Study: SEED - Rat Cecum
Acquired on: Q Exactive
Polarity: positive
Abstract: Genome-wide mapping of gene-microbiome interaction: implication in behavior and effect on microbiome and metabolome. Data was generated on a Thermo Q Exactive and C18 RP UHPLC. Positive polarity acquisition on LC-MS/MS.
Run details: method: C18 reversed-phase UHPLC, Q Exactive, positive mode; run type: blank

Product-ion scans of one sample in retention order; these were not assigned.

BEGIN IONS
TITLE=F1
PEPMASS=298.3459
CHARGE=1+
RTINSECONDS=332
73.935 1
111.094 1
158.190 3
186.221 4
202.872 2
258.278 2
282.278 61
282.307 3
298.346 100
END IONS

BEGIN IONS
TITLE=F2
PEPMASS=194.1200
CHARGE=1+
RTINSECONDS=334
50.069 7
54.947 8
58.066 14
59.901 7
78.082 8
87.977 57
135.044 100
152.117 11
END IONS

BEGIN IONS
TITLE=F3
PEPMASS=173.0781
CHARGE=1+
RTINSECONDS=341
132.081 2
173.078 100
END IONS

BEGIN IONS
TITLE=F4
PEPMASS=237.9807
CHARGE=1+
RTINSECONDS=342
87.977 100
152.964 11
195.968 7
END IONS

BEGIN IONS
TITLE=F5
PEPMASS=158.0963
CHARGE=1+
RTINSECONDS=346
71.968 1
90.977 36
102.091 7
117.960 2
158.096 100
END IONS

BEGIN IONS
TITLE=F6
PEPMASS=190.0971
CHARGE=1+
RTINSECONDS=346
84.044 7
107.060 23
108.044 4
125.071 17
148.076 3
148.086 24
148.112 16
149.023 4
149.071 10
149.082 12
153.048 3
162.102 4
172.086 16
173.082 7
190.096 100
END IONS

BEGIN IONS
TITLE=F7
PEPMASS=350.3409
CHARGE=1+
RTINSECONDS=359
50.900 6
64.978 15
85.953 7
90.976 7
154.849 7
195.131 8
350.343 100
END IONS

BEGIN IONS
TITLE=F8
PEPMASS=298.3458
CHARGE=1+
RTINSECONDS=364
57.924 2
79.058 3
86.106 3
92.968 3
156.854 3
282.278 46
298.346 100
END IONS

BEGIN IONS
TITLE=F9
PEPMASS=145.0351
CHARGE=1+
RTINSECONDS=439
62.929 2
84.960 15
97.008 7
102.970 1
104.009 2
121.966 11
122.019 100
135.008 2
145.035 2
END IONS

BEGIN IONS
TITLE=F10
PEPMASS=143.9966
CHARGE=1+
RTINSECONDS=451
60.045 2
84.960 100
88.076 1
97.007 5
97.991 2
102.013 2
102.970 13
116.002 2
120.024 15
120.981 2
121.966 7
122.019 42
134.012 2
END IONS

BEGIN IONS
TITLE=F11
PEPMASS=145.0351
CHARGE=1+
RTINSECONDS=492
84.960 16
97.008 7
102.970 1
104.008 4
118.858 1
121.966 10
122.019 100
123.023 1
END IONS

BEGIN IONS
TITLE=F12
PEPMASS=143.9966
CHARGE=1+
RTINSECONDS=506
56.965 2
60.045 2
78.997 2
84.960 100
88.076 1
97.007 7
97.859 1
102.970 16
115.969 1
116.002 1
120.023 20
120.981 4
121.966 8
122.019 41
134.013 1
END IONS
